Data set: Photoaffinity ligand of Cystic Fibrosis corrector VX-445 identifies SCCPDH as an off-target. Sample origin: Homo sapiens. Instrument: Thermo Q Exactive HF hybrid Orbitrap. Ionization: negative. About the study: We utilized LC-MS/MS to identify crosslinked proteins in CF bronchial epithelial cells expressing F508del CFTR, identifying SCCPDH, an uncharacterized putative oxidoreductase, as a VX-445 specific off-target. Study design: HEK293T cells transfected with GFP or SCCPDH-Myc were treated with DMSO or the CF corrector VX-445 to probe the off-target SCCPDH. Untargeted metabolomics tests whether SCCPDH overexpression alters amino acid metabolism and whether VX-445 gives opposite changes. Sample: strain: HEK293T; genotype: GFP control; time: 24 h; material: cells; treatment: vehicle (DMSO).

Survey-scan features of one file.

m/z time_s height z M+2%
89.024 1165 1.5e5 - -
146.965 1165 8.0e4 - -
107.025 1165 5.4e4 - -
162.838 1166 3.9e4 - -
190.928 1167 5.6e4 - -
146.965 1167 8.7e4 - -
96.970 1168 2.1e5 - -
107.025 1168 5.3e4 - -
89.024 1169 1.6e5 - -
132.867 1169 1.4e5 - -
134.046 1169 6.5e4 - -
90.010 1169 5.1e4 - -
78.959 1169 7.4e4 - -
146.965 1169 8.4e4 - -
160.841 1169 4.2e4 - -
96.970 1170 2.1e5 - -
107.025 1170 5.4e4 - -
190.928 1171 6.1e4 - -
90.010 1171 5.7e4 - -
112.985 1173 2.4e5 - -
146.965 1173 8.3e4 - -
132.867 1174 1.4e5 - -
134.046 1174 6.4e4 - -
78.959 1174 7.6e4 - -
89.024 1175 1.6e5 - -
146.965 1176 8.3e4 - -
132.867 1177 1.5e5 - -
146.965 1178 8.3e4 - -
134.047 1178 5.9e4 - -
78.959 1180 7.5e4 - -
112.985 1181 2.6e5 - -
146.965 1181 8.4e4 - -
146.938 1181 4.1e4 - -
96.970 1181 2.2e5 - -
132.867 1183 1.4e5 - -
134.047 1183 6.5e4 - -
146.965 1184 8.4e4 - -
190.928 1185 6.0e4 - -
89.024 1185 1.5e5 - -
89.024 1186 1.5e5 - -
78.959 1186 7.3e4 - -
96.970 1187 2.0e5 - -
146.965 1187 8.4e4 - -
132.867 1189 1.4e5 - -
104.025 1190 4.5e4 - -
96.970 1191 2.1e5 - -
134.047 1192 6.2e4 - -
89.024 1194 1.6e5 - -
146.965 1195 8.4e4 - -
78.959 1195 7.3e4 - -
78.959 1195 8.1e4 - -
112.985 1196 2.6e5 - -
96.970 1198 2.0e5 - -
132.867 1198 1.4e5 - -
146.965 1200 8.8e4 - -
89.024 1200 1.7e5 - -
190.928 1200 5.9e4 - -
107.025 1202 5.7e4 - -
134.046 1203 6.8e4 - -
90.010 1204 5.6e4 - -
78.959 1207 7.0e4 - -
112.985 1207 2.6e5 - -
89.024 1207 1.6e5 - -
132.867 1207 1.4e5 - -
107.024 1207 5.1e4 - -
146.965 1208 8.6e4 - -
190.928 1211 5.6e4 - -
78.959 1211 7.2e4 - -
134.865 1212 6.1e4 - -
146.965 1213 8.5e4 - -
134.046 1214 6.3e4 - -
107.025 1214 5.4e4 - -
112.985 1214 2.6e5 - -
96.970 1214 2.0e5 - -
146.965 1214 8.4e4 - -
89.024 1216 1.6e5 - -
160.841 1217 4.3e4 - -
112.985 1217 2.6e5 - -
146.965 1217 8.7e4 - -
96.969 1218 2.0e5 - -
132.867 1219 1.4e5 - -
190.928 1221 5.4e4 - -
146.965 1224 8.5e4 - -
96.970 1224 2.0e5 - -
190.928 1224 5.7e4 - -
89.024 1226 1.5e5 - -
132.867 1226 1.3e5 - -
132.867 1227 1.3e5 - -
190.928 1228 5.5e4 - -
132.867 1229 1.4e5 - -
78.959 1229 7.2e4 - -
107.025 1229 5.5e4 - -
96.970 1230 2.0e5 - -
146.965 1230 8.9e4 - -
132.867 1231 1.3e5 - -
96.970 1231 2.0e5 - -
146.965 1232 8.4e4 - -
91.030 1236 3.3e4 - -
89.024 1236 1.6e5 - -
132.867 1236 1.4e5 - -
146.965 1238 8.8e4 - -
78.959 1239 7.2e4 - -
96.970 1243 1.9e5 - -
146.965 1244 8.8e4 - -
107.025 1244 5.5e4 - -
164.956 1245 4.1e4 - -
174.956 1245 1.3e5 - -
96.970 1245 1.9e5 - -
146.965 1248 8.6e4 - -
89.024 1248 1.6e5 - -
146.965 1249 8.6e4 - -
132.867 1250 1.4e5 - -
106.040 1250 1.3e5 1 -
90.010 1250 6.0e4 - -
83.025 1250 3.7e4 - -
89.024 1252 1.5e5 - -
134.046 1252 6.2e4 - -
89.024 1255 1.5e5 - -
96.970 1256 1.9e5 - -
132.867 1257 1.4e5 - -
160.841 1257 4.0e4 - -
146.965 1265 8.7e4 - -
78.959 1267 6.9e4 - -
89.024 1267 1.5e5 - -
174.956 1267 1.3e5 - -
146.965 1267 9.3e4 - -
132.867 1269 1.3e5 - -
78.959 1269 6.9e4 - -
104.025 1269 4.2e4 - -
89.024 1270 1.4e5 - -
89.024 1271 1.5e5 - -
134.046 1273 6.2e4 - -
96.970 1273 1.8e5 - -
78.959 1276 7.3e4 - -
107.025 1276 5.7e4 - -
96.970 1278 1.9e5 - -
134.046 1278 6.1e4 - -
96.970 1282 1.7e5 - -
96.970 1284 1.9e5 - -
106.041 1285 9.9e4 - -
96.970 1287 1.8e5 - -
89.024 1287 1.5e5 - -
132.867 1291 1.4e5 - -
146.965 1297 8.9e4 - -
96.970 1297 1.8e5 - -
89.024 1297 1.4e5 - -
96.969 1298 1.8e5 - -
132.867 1298 1.3e5 - -
146.965 1298 9.0e4 - -
78.959 1299 6.4e4 - -
96.970 1300 1.8e5 - -
146.965 1301 8.7e4 - -
89.024 1302 1.5e5 - -
132.867 1304 1.4e5 - -
78.959 1306 6.5e4 - -
132.867 1310 1.4e5 - -
89.024 1311 1.5e5 - -
96.970 1313 1.8e5 - -
132.867 1315 1.3e5 - -
96.970 1316 1.7e5 - -
132.867 1319 1.4e5 - -
89.024 1320 1.5e5 - -
146.965 1320 9.2e4 - -
96.970 1321 1.7e5 - -
96.970 1327 1.8e5 - -
78.959 1331 6.6e4 - -
96.970 1338 1.7e5 - -
132.867 1354 1.4e5 - -
89.024 1358 1.4e5 - -
96.970 1362 1.6e5 - -
89.024 1362 1.4e5 - -
146.965 1362 8.7e4 - -
174.956 1367 9.2e4 - -
146.965 1374 8.9e4 - -
146.965 1381 8.7e4 - -
89.024 1383 1.4e5 - -
96.970 1386 1.5e5 - -
132.867 1386 1.5e5 - -
106.041 1387 8.6e4 - -
96.970 1392 1.5e5 - -
146.965 1397 9.0e4 - -
96.969 1399 1.5e5 - -
96.970 1409 1.5e5 - -
96.970 1432 1.4e5 - -
106.040 1444 1.3e5 - -
106.041 1463 1.5e5 - -
106.041 1475 9.6e4 - -
106.041 1480 1.1e5 - -
106.041 1482 1.1e5 - -
106.041 1487 1.6e5 - -
106.040 1498 6.6e4 - -
106.041 1513 1.2e5 - -
106.041 1523 8.7e4 - -
106.041 1535 1.2e5 - -
106.041 1546 1.3e5 - -
106.041 1552 2.0e5 - -
106.040 1568 1.2e5 - -
106.041 1574 1.2e5 - -
106.041 1586 1.7e5 - -
106.041 1592 1.3e5 - -
